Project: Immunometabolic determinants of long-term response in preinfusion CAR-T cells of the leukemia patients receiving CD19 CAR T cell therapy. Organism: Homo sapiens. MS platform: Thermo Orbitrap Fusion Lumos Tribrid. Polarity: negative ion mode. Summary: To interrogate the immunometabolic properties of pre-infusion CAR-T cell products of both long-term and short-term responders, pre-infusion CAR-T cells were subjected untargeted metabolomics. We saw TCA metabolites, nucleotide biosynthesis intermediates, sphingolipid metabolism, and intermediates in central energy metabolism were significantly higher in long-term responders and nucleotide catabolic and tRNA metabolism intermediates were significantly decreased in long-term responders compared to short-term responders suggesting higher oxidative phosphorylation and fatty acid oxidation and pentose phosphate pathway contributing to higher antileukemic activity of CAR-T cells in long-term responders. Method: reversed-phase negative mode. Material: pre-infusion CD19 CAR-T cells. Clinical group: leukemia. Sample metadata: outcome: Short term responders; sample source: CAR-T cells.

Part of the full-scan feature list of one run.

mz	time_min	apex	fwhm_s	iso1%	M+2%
593.0225	2.71	5.4e4	4	-	-
153.8687	2.71	5.3e4	10	-	-
272.9406	2.71	5.0e4	7	-	-
219.0211	2.71	4.8e4	6	-	-
201.6826	2.71	4.6e4	9	-	-
192.9744	2.71	4.6e4	6	-	-
303.0251	2.71	4.5e4	7	-	-
218.9743	2.71	4.5e4	8	-	-
287.0600	2.72	2.2e5	6	10	-
281.0430	2.72	7.6e4	6	-	-
201.9987	2.72	4.6e4	11	-	-
318.9974	2.72	2.7e5	7	10	28
264.0717	2.72	8.5e4	5	-	-
396.9403	2.72	6.5e4	7	21	-
516.9763	2.72	5.4e4	6	24	-
539.9664	2.72	4.5e4	6	-	-
127.0149	2.73	1.4e5	7	-	-
295.0014	2.73	8.4e4	6	-	-
119.0321	2.74	1.4e5	3	-	-
189.0320	2.75	1.7e5	9	-	-
204.9962	2.76	5.3e4	10	-	-
117.0194	2.77	3.2e5	6	16	-
211.0136	2.77	7.0e4	5	-	-
255.8222	2.77	6.0e4	6	-	-
257.8192	2.77	5.4e4	11	-	-
288.9568	2.77	4.5e4	5	-	-
202.0612	2.78	1.6e5	14	-	-
118.9270	2.78	8.2e4	8	-	-
202.0546	2.79	8.1e4	14	-	-
117.9288	2.81	3.2e5	58	-	-
243.0623	2.82	1.2e5	5	10	-
121.0297	2.82	8.4e4	94	-	-
126.9052	2.84	1.8e5	8	-	-
173.9264	2.84	1.1e5	82	-	-
129.9365	2.85	7.9e4	20	-	-
127.0150	2.87	1.4e5	10	-	-
261.8510	2.87	8.4e4	51	-	-
125.8734	2.89	1.4e5	26	-	-
197.9035	2.89	7.9e4	81	-	-
205.8390	2.90	3.4e5	25	-	-
207.8363	2.90	3.3e5	25	-	-
126.9052	2.92	1.9e5	8	-	-
192.9292	2.93	5.7e4	82	-	-
201.6825	2.93	5.0e4	4	-	-
117.0194	2.94	1.2e5	10	-	-
202.0579	2.94	1.2e5	4	-	-
111.0201	2.94	1.1e5	4	-	-
241.8923	2.94	6.1e4	81	-	-
336.8590	2.96	5.0e4	26	-	-
307.8562	2.97	1.3e5	81	-	-
102.9489	2.97	7.1e4	82	-	-
146.9236	2.97	4.5e4	83	-	-
320.0625	2.98	6.5e4	8	-	-
302.0519	3.00	5.2e4	8	-	-
128.0355	3.00	1.1e5	35	-	-
180.8999	3.00	7.1e4	67	-	-
136.9100	3.00	4.4e4	81	-	-
118.9270	3.01	7.2e4	3	-	-
202.0610	3.02	1.0e5	11	-	-
126.9052	3.04	1.9e5	4	-	-
111.0201	3.05	1.1e5	11	-	-
118.9270	3.05	6.9e4	5	-	-
202.4743	3.05	5.2e4	8	-	-
127.0151	3.10	1.3e5	6	-	-
126.9052	3.14	1.6e5	4	-	-
202.0900	3.15	1.5e5	10	-	-
202.0545	3.16	7.0e4	4	-	-
186.0666	3.18	5.8e4	5	-	-
201.6824	3.21	5.2e4	7	-	-
346.9192	3.22	1.7e5	6	10	89
127.0151	3.22	1.3e5	10	6	-
124.0770	3.22	1.3e5	7	-	-
168.0669	3.22	1.2e5	8	9	-
373.1620	3.22	6.4e4	5	20	-
353.9898	3.22	5.6e4	9	-	-
310.9424	3.23	2.8e5	6	8	57
142.0876	3.23	2.4e5	6	9	-
426.0736	3.23	2.2e5	5	36	7
395.1439	3.23	1.8e5	5	18	-
111.0201	3.23	1.0e5	5	-	-
244.0359	3.23	7.6e4	9	-	-
275.9733	3.23	6.4e4	8	-	-
271.0550	3.23	5.3e4	6	-	-
350.9132	3.23	4.9e4	6	-	-
126.9052	3.24	1.8e5	6	-	-
320.9711	3.24	1.6e5	8	13	35
201.6849	3.24	6.2e4	8	-	-
202.0540	3.26	8.1e4	4	-	-
121.0446	3.27	1.7e5	3	-	-
122.0249	3.29	1.1e5	19	10	-
127.0151	3.32	1.3e5	3	-	-
111.0201	3.32	1.1e5	4	-	-
121.0446	3.33	1.7e5	6	-	-
117.0194	3.33	1.1e5	26	-	-
276.0176	3.36	4.6e4	5	-	-
111.0201	3.39	1.1e5	5	-	-
118.9270	3.40	5.4e4	5	-	-
123.9466	3.41	9.8e4	11	-	-
126.9052	3.42	1.9e5	10	-	-
122.0249	3.42	1.1e5	15	-	-
202.0576	3.43	1.1e5	7	-	-
118.9270	3.44	5.0e4	4	-	-
135.0508	3.45	8.7e4	220	-	-
188.9131	3.45	8.5e4	68	-	-
126.9052	3.46	1.8e5	6	-	-
121.0445	3.46	1.4e5	4	-	-
111.0201	3.46	1.0e5	4	-	-
201.6826	3.46	4.4e4	5	-	-
131.0351	3.47	9.3e4	4	-	-
633.1272	3.50	8.5e4	8	26	11
201.6851	3.50	4.9e4	9	-	-
306.0768	3.50	4.4e4	9	-	-
111.0201	3.51	1.1e5	11	-	-
202.0549	3.54	7.9e4	9	-	-
126.9052	3.57	1.7e5	4	-	-
127.0150	3.60	1.2e5	4	-	-
126.9052	3.62	1.7e5	4	-	-
258.9159	3.63	5.2e4	66	-	-
235.9445	3.65	5.3e4	5	-	-
281.9501	3.66	4.4e4	6	-	-
118.9270	3.70	4.7e4	4	-	-
111.0202	3.74	9.6e4	10	-	-
126.9052	3.75	1.7e5	11	-	-
117.0194	3.75	1.2e5	15	-	-
127.0151	3.79	1.4e5	27	-	-
128.0355	3.79	1.1e5	3	-	-
129.0195	3.81	9.2e4	93	-	-
121.0446	3.85	1.7e5	22	-	-
117.0194	3.86	1.3e5	6	-	-
126.9052	3.87	1.4e5	12	-	-
112.9994	3.88	2.6e5	107	-	-
312.0954	3.88	4.4e4	3	-	-
994.3140	3.89	2.1e5	3	88	-
586.0964	3.89	1.4e5	3	21	-
971.3112	3.89	1.2e5	3	65	-
131.0352	3.89	1.1e5	13	-	-
751.2344	3.89	8.1e4	3	54	-
202.4734	3.89	8.1e4	9	-	-
116.0355	3.89	6.5e4	238	-	-
718.0958	3.89	5.2e4	3	32	-
687.1660	3.89	5.0e4	3	25	-
913.2880	3.89	4.8e4	3	76	-
366.9989	3.90	4.8e4	3	-	-
135.0314	3.90	2.3e5	3	-	-
117.9288	3.90	2.0e5	9	-	-
165.1487	3.90	1.9e5	3	7	-
201.6828	3.90	9.9e4	5	-	-
391.9390	3.90	8.7e4	3	-	-
557.1365	3.90	8.5e4	2	-	-
535.1549	3.90	8.3e4	2	-	-
303.0505	3.90	8.0e4	2	-	-
401.9677	3.90	7.9e4	3	24	31
325.0326	3.90	7.9e4	3	-	-
268.0711	3.90	6.9e4	3	-	-
808.3121	3.90	6.1e4	48	-	-
403.0488	3.90	5.5e4	3	-	-
393.9358	3.90	5.3e4	3	-	-
364.1189	3.90	5.0e4	2	-	-
588.0667	3.90	4.9e4	2	35	-
400.0800	3.91	1.6e5	3	14	-
306.0769	3.91	8.0e4	5	-	-
118.9270	3.91	5.5e4	25	-	-
255.8224	3.91	4.4e4	17	-	-
206.9720	3.91	4.3e4	24	-	-
229.8745	3.92	4.9e4	52	-	-
131.0351	3.93	1.2e5	2	-	-
233.9310	3.93	1.1e5	33	-	-
236.9292	3.93	7.3e4	31	-	-
219.8457	3.93	6.0e4	19	-	-
285.9089	3.93	4.6e4	56	-	-
162.8394	3.94	9.5e4	13	-	-
160.8423	3.94	9.4e4	54	-	-
225.8975	3.95	3.0e5	53	-	-
157.8633	3.95	1.1e5	52	-	-
135.9022	3.95	8.1e4	81	-	-
117.0195	3.96	1.6e5	10	-	-
227.8945	3.96	9.8e4	54	-	-
202.0549	3.96	8.4e4	3	-	-
462.0673	3.96	4.5e4	5	-	-
283.0686	3.96	4.4e4	3	-	-
121.0446	3.97	1.4e5	3	-	-
486.2209	3.97	8.7e4	3	23	-
197.8091	3.98	3.4e5	12	-	-
199.8064	3.98	1.5e5	12	-	-
239.9031	3.98	8.5e4	53	-	-
147.0302	3.98	5.0e4	11	-	-
186.0775	3.99	1.6e5	3	-	-
198.9376	3.99	1.4e5	81	-	-
352.8539	3.99	1.4e5	81	-	-
129.0195	4.00	1.6e5	23	6	-
111.0202	4.00	9.1e4	13	-	-
420.8414	4.01	8.6e4	50	-	-
127.8704	4.02	1.1e5	13	-	-
195.8117	4.04	3.0e5	12	-	-
217.8656	4.04	2.4e5	53	-	-
125.8734	4.04	1.7e5	13	-	-
209.8336	4.04	1.2e5	12	-	-
159.8604	4.04	7.1e4	14	-	-
252.9164	4.05	4.5e4	17	-	-
706.1370	4.08	3.0e5	4	28	7
